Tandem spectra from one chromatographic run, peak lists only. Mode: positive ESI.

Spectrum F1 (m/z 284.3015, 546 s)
strong (>30%): 282.1574 282.1306 266.2509 248.2509 247.2738 247.2394 229.1562 222.1591 217.1966 216.1570 174.9935 164.1531 151.1492 147.1115 140.9732 139.1086 129.1137 115.0792

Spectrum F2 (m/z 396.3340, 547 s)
strong (>30%): 393.2652 393.2020 381.3116 363.2969 351.3070 346.2286 335.2905 283.2411 271.2095 251.1777 239.1424 185.1342 167.0845 159.1190 157.1024 156.0880 137.0957 111.1147

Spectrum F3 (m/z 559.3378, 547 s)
strong (>30%): 542.3146 541.3154 282.0951 281.0986
medium (5-30%): 557.3464 518.3502 393.1958 381.2835 283.1173 246.8236 239.1578 225.0715 209.0878 199.1237 181.0506 180.0722 152.0555 135.0511

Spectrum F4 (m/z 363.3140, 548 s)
strong (>30%): 361.2977 361.2317 237.1837 223.1538 222.1888 211.1472 210.1411 209.1301 207.1821 199.1547 197.1288 196.1210 195.1120 193.1048 181.0998 179.0852 175.1489 158.1038

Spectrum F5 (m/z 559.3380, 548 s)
strong (>30%): 557.4523 557.3997 550.2655 542.3141 541.3113 537.3039 437.2481 381.2762 353.3353 282.3112 281.1031 203.1103
medium (5-30%): 557.3058 248.1475 203.1387 154.0936 135.0142 133.0896

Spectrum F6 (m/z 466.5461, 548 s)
strong (>30%): 463.2754 436.8073 433.3796 429.3346 426.2321 423.3126 423.2759 409.2327 383.2032 382.1835 366.3012 357.2238 313.2776 295.1391 278.0953 229.1942 171.0787 135.1067

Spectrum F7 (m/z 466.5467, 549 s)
strong (>30%): 464.2567 463.3173 447.3231 430.9690 422.3069 382.2384 382.1790 341.3160 335.2858 278.1122 243.2892 242.2955 193.1230 168.0675 160.0828 127.1435 114.9663 109.9643

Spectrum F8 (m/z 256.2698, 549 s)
strong (>30%): 253.9477 238.2514 237.2210 236.9389 219.1481 213.9489 211.1095 200.1501 195.9449 146.9501 130.1060

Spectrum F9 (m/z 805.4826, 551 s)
strong (>30%): 458.2012 457.1943
medium (5-30%): 802.5347 802.4331 520.3779 456.9428 433.3597 425.2353 407.2171 382.3047 381.2950 366.1762 318.2237 313.1126 311.2672 311.0391 308.9095 229.0591

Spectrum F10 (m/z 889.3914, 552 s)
strong (>30%): 505.1548 474.1765 473.1761 472.1646 439.1854 408.2115 407.2144
medium (5-30%): 887.5602 886.4479 506.1429 475.1719 441.1967 421.1866 393.1978 270.1919 242.1507 214.1272 201.1170

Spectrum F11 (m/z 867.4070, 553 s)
strong (>30%): 450.1843 417.2069 385.2308 278.1044 263.1582 246.1303
medium (5-30%): 451.1887 449.1755 419.2117 418.2068 387.2322 386.2336 310.0786 279.1123 248.1423 247.1362 244.1151 165.0597

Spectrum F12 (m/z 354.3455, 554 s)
strong (>30%): 352.2896 338.8800 313.1725 312.3313 309.2978 309.1263 282.2716 269.3050 268.3001 226.9473 217.0857 215.1087 173.1277 151.0639 150.0972 137.1332 111.1168 109.1023

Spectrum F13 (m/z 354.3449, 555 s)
strong (>30%): 350.3166 341.2906 331.3008 319.2994 315.1608 312.3297 295.1563 288.9247 280.1395 277.1706 269.3083 268.3049 220.9393 213.1260 197.1301 157.1021 137.0585
medium (5-30%): 242.2847

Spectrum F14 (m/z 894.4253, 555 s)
strong (>30%): 892.3698 891.3671 890.3729
medium (5-30%): 894.4175 507.1351 506.1498 475.1768 474.1739 473.1740 472.1671 443.1885 441.1895 440.1832 439.1863 408.2137 407.2130 220.0766 214.1184

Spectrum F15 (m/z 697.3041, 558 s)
strong (>30%): 695.4967 695.4352 694.4768 693.4763 680.2797 679.2773 606.2473 605.2419 589.2625 579.2565 478.2282 173.1299
medium (5-30%): 694.3429 653.2957 578.2595 477.2171 429.2626 385.2325

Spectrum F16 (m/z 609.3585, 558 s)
strong (>30%): 582.3099 581.3091 523.2996 522.2985 421.2329
medium (5-30%): 607.3279 583.3149 580.3099 554.3032 553.2841 535.3019 507.2797 493.2550 479.2347 477.2660 476.2534 422.2464 315.2316

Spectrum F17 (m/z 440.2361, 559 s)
strong (>30%): 430.2543 429.2590 418.2147 417.7083 417.2018 262.1287 248.1464 220.1121 138.0354
medium (5-30%): 423.3867 399.1954 383.2174 370.6762 278.1023 263.1576 206.0985 178.0687 176.0533

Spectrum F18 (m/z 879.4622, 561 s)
strong (>30%): 466.5267 430.2561 429.2545 416.1956 415.1851 385.2288 384.2183 383.2150 307.1845 293.1141 290.1556 280.1162 278.1016 261.1444 248.1483 244.1143
medium (5-30%): 277.0969 263.1644

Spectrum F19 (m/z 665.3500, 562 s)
strong (>30%): 589.2794 561.2855
medium (5-30%): 601.2779 592.2958 591.2946 590.2823 576.3004 575.3008 574.2935 563.2845 562.2886 473.2314
weak (<5%): 602.2803 573.2517 516.2521 461.2337

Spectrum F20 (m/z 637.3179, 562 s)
strong (>30%): 564.2690 563.2678 464.2148 461.1930 226.9534
medium (5-30%): 635.2793 633.3263 566.2786 565.2728 535.2537 519.2386 508.2338 496.1056 490.2341 463.2195 435.2194 313.2704 131.0765

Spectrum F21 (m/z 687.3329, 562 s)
strong (>30%): 612.2645 611.2612
medium (5-30%): 685.4527 684.4474 683.9746 675.7631 666.7894 613.2943 613.2536 611.3718 611.0648 541.2139 439.1844 305.1754 270.9753 233.1899 195.1267 159.1450

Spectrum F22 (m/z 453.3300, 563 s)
strong (>30%): 441.3217 432.2991 414.1935 413.3815 412.3331 397.7596 369.1890 346.1805 303.2704 282.1106 278.1001 230.1015 226.9438 205.1995 152.1684 152.0187 149.0264 125.0434

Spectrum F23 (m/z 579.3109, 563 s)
strong (>30%): 577.3779 577.3235 576.3906 562.2800 561.2834 551.2905 533.2599 523.3002 495.2729 474.2395 463.2083 462.2434 461.2338 460.2214 450.2578 423.2552 325.1486 142.0571

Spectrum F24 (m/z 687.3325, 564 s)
strong (>30%): 612.2631 611.2606
medium (5-30%): 683.4464 613.2693
weak (<5%): 685.4163 684.4202 613.9024 597.2715 540.2358 539.2340 538.2265

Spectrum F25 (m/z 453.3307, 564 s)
strong (>30%): 451.7307 439.3692 436.4832 420.7707 419.2336 415.2999 405.9273 385.2076 321.0793 291.0691 272.1426 249.0572 248.1570 221.1906 193.1284 177.1080 163.0666 147.1092

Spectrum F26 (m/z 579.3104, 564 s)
strong (>30%): 577.3774 577.2835 576.3371 563.2856 562.2802 561.2845 533.2474 523.3010 505.2733 463.2102 461.2322 406.2119
medium (5-30%): 550.2637 495.2894 475.2119 460.2181 450.2350 413.2752

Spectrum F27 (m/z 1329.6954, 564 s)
strong (>30%): 666.3357 665.3322
medium (5-30%): 689.3108 688.3270 687.3270 668.3575 667.3400 664.8699 634.8698 590.2651 589.2656 545.2603
weak (<5%): 1324.6337 892.4468 832.0692 666.2436 611.2521 275.2826

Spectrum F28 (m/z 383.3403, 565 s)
strong (>30%): 365.3208 213.1652 211.1505 185.1366 169.1001
medium (5-30%): 381.2925 366.3275 363.3049 323.2702 225.1628 199.1458 197.1361 183.1151 159.1138 157.1028 147.1164 131.0892 105.0702

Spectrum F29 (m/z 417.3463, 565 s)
strong (>30%): 400.3378 399.3235 381.3161 187.1158 131.0819
medium (5-30%): 415.2617 380.2644 321.1617 320.2496 287.2035 179.1752 177.1347 175.1113 173.1003 158.0530 149.0218 133.1071 132.9901

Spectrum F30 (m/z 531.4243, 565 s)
strong (>30%): 529.4104 529.3417 529.3241 515.3680 500.2939 484.4072 415.2436 406.3206 363.1710 305.1725 290.0622 280.1231 248.1541 235.1235 217.1090 197.1107 168.8872 116.0718

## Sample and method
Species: Cyanobacteria
Acquired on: maXis
Preparation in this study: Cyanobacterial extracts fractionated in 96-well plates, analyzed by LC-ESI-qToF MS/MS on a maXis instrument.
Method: LC-ESI-qToF MS/MS, maXis
Study: Cyanobacteria
Accession: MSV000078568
